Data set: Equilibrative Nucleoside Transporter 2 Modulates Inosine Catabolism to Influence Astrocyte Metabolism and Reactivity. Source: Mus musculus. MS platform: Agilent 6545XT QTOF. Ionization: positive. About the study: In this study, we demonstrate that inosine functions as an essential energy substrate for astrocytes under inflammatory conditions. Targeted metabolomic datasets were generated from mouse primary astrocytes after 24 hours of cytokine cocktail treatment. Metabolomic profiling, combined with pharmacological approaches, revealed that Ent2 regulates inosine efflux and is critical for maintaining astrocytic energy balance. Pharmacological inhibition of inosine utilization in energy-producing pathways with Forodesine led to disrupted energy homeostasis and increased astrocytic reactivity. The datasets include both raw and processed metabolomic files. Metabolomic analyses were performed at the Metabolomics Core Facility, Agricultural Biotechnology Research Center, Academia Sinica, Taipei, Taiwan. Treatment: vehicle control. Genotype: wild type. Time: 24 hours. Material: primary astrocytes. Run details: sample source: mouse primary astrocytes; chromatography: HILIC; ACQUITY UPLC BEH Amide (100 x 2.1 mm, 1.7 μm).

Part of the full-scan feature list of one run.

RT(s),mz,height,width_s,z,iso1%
227,84.964,6.7e2,5,-,-
227,446.902,6.5e2,3,-,-
227,326.905,5.3e2,3,-,-
227,610.850,5.2e2,3,-,-
227,708.828,5.2e2,2,-,-
227,274.910,4.3e2,2,-,-
227,348.926,4.1e2,2,-,-
227,618.837,3.4e2,3,-,-
227,340.880,1.2e3,4,-,-
227,430.871,1.1e3,3,-,-
227,266.922,7.3e2,3,-,-
227,528.847,6.5e2,4,-,-
227,462.876,6.0e2,4,-,-
227,470.863,5.3e2,4,-,-
227,626.824,4.9e2,2,-,-
227,544.879,4.8e2,2,-,-
227,454.890,3.9e2,2,-,-
227,422.884,3.7e2,2,-,-
228,282.896,8.0e2,4,-,-
228,446.845,7.1e2,4,-,-
228,96.928,6.8e2,4,-,-
228,486.837,4.5e2,4,-,-
228,520.861,4.0e2,3,-,-
228,372.886,4.0e2,3,-,-
228,544.821,4.0e2,3,-,-
228,364.898,3.8e2,2,-,-
228,536.834,3.1e2,2,-,-
228,342.879,3.0e2,2,-,-
228,438.859,2.9e2,2,-,-
228,364.842,1.3e3,5,-,-
228,470.805,4.5e2,4,-,-
228,568.782,3.1e2,2,-,-
228,298.871,3.0e2,2,-,-
229,250.891,1.1e3,5,-,-
229,356.855,4.2e2,4,-,-
229,437.302,2.7e2,3,-,-
229,388.861,5.1e2,4,-,-
229,486.779,5.1e2,5,-,-
229,462.819,4.1e2,4,-,-
229,366.841,2.9e2,3,-,-
230,306.857,1.2e3,7,-,-
230,290.883,6.2e2,7,-,-
230,404.834,5.4e2,5,-,-
230,380.815,5.1e2,6,-,-
230,502.810,4.1e2,3,-,-
230,412.821,4.1e2,6,-,-
230,494.766,4.1e2,5,-,-
230,420.808,3.6e2,3,-,-
230,372.829,7.7e2,8,-,-
231,388.803,1.1e3,8,-,-
231,428.795,5.6e2,7,-,-
231,406.775,4.3e2,7,-,-
231,284.837,3.3e2,8,-,-
231,324.830,3.1e2,5,-,-
232,444.769,6.7e2,8,-,-
232,526.714,5.8e2,7,-,-
232,460.743,5.8e2,11,-,-
232,229.155,5.2e2,4,-,-
232,510.741,4.6e2,8,-,-
233,140.143,1.2e3,7,-,-
233,340.804,3.6e2,12,-,-
234,162.113,7.5e2,12,-,-
234,542.689,4.5e2,10,-,-
234,138.066,3.2e2,9,-,-
234,420.750,9.7e2,18,-,-
234,476.716,4.1e2,6,-,-
235,217.129,4.5e2,3,-,-
235,422.749,4.9e2,16,-,-
235,300.811,3.4e2,4,-,-
236,241.154,4.9e2,6,-,-
237,298.813,1.2e3,38,-,-
237,354.779,8.7e2,37,-,-
237,96.069,5.3e2,9,-,-
238,436.724,6.9e2,35,-,-
238,121.064,3.1e2,6,-,-
238,244.969,3.0e2,4,-,-
238,356.777,2.9e2,7,-,-
239,170.092,5.8e2,10,-,-
239,90.055,3.7e2,11,-,-
240,98.975,6.1e2,4,-,-
240,147.077,7.0e2,5,-,-
240,85.028,6.4e2,6,-,-
240,156.102,6.2e2,4,-,-
241,132.076,1.2e3,22,-,-
241,300.811,3.1e2,9,-,-
241,103.123,2.7e2,6,-,-
241,128.126,8.6e2,77,-,-
241,101.071,5.9e2,7,-,-
241,202.179,4.7e2,9,-,-
241,165.054,4.3e2,12,-,-
241,199.199,3.6e2,13,-,-
242,69.034,5.9e2,5,-,-
242,125.071,3.5e2,9,-,-
242,274.151,3.2e2,3,-,-
242,239.223,3.0e2,4,-,-
244,108.080,4.2e2,5,-,-
244,210.196,3.9e2,14,-,-
245,101.060,8.8e2,12,-,-
245,387.122,3.7e2,5,-,-
245,370.753,3.0e2,8,-,-
246,285.109,4.7e2,5,-,-
246,268.878,3.4e2,4,-,-
247,286.212,6.7e2,9,-,-
247,62.964,3.9e2,3,-,-
247,368.109,3.8e2,3,-,-
247,71.074,3.7e2,4,-,-
247,283.110,1.2e3,6,-,-
247,230.922,1.0e3,6,-,-
247,399.043,1.0e3,6,-,-
247,426.112,8.2e2,6,-,-
247,80.974,7.9e2,5,-,-
247,322.062,7.8e2,6,-,-
247,344.073,4.1e2,4,-,-
248,240.100,6.7e2,6,-,-
248,214.948,6.5e2,6,-,-
248,441.090,6.5e2,6,-,-
248,385.125,5.5e2,10,-,-
248,252.904,4.3e2,6,-,-
248,522.201,4.1e2,2,-,-
248,262.103,5.7e2,5,-,-
248,383.069,3.0e2,4,-,-
249,239.223,3.2e2,5,-,-
249,55.054,5.6e2,93,-,-
250,314.786,5.0e2,33,-,-
250,165.054,3.8e2,20,-,-
251,276.191,9.9e2,7,-,-
251,102.091,4.1e2,7,-,-
251,122.097,2.9e2,5,-,-
251,356.777,2.8e2,4,-,-
252,100.076,4.7e2,9,-,-
252,56.049,4.6e2,5,-,-
252,91.054,3.8e2,10,-,-
252,121.101,2.6e2,3,-,-
252,276.001,4.2e2,5,-,-
252,228.927,3.7e2,3,-,-
252,227.186,3.2e2,4,-,-
252,152.070,2.9e2,5,-,-
253,244.902,4.3e2,3,-,-
254,170.092,3.7e2,7,-,-
254,465.333,3.5e2,10,-,-
254,108.080,4.5e2,43,-,-
255,98.975,8.7e2,58,-,-
255,560.090,7.1e2,5,-,-
255,210.196,4.6e2,61,-,-
255,169.133,3.7e2,27,-,-
255,578.062,3.6e2,2,-,-
255,269.233,6.2e2,21,-,-
255,195.003,3.8e2,5,-,-
256,291.974,5.3e2,6,-,-
256,261.054,3.7e2,3,-,-
256,167.107,3.6e2,10,-,-
256,429.240,3.7e2,13,-,-
257,96.081,1.1e3,93,-,-
257,124.087,9.3e2,32,-,-
257,149.024,3.4e2,14,-,-
257,162.113,2.4e2,4,-,-
258,143.154,7.2e2,88,-,-
258,186.197,5.7e2,70,-,-
258,140.126,5.4e2,92,-,-
259,405.208,7.5e2,6,-,-
259,201.102,3.8e2,10,-,-
259,365.109,4.7e2,9,-,-
259,219.043,4.4e2,4,-,-
259,78.985,2.6e2,3,-,-
260,184.180,3.6e2,28,-,-
260,460.742,3.5e2,3,-,-
260,422.749,3.4e2,7,-,-
260,75.092,3.0e2,8,-,-
260,170.092,2.9e2,4,-,-
261,113.115,9.5e2,69,-,-
261,79.054,3.4e2,11,-,-
261,152.070,3.1e2,13,-,-
262,109.076,5.6e2,88,-,-
262,370.752,3.4e2,11,-,-
262,356.777,3.4e2,9,-,-
262,56.049,3.2e2,6,-,-
262,121.064,2.7e2,4,-,-
263,99.099,6.7e2,78,-,-
263,213.207,4.8e2,38,-,-
263,381.079,1.1e3,5,-,-
263,103.955,4.0e2,11,-,-
263,266.865,3.1e2,18,-,-
263,239.223,3.0e2,12,-,-
263,135.044,2.9e2,4,-,-
264,82.065,1.2e3,94,-,-
264,142.142,8.4e2,73,-,-
264,85.028,3.2e2,4,-,-
264,100.040,3.0e2,2,-,-
265,199.199,3.9e2,36,-,-
265,75.092,3.5e2,22,-,-
265,256.249,3.5e2,2,-,-
265,143.117,3.2e2,17,-,-
266,124.076,3.5e2,4,-,-
267,112.076,2.9e2,9,-,-
267,107.086,2.9e2,5,-,-
268,290.134,4.7e2,4,-,-
268,200.095,5.8e2,14,-,-
268,79.054,3.7e2,15,-,-
268,465.332,3.6e2,10,-,-
268,101.060,3.1e2,5,-,-
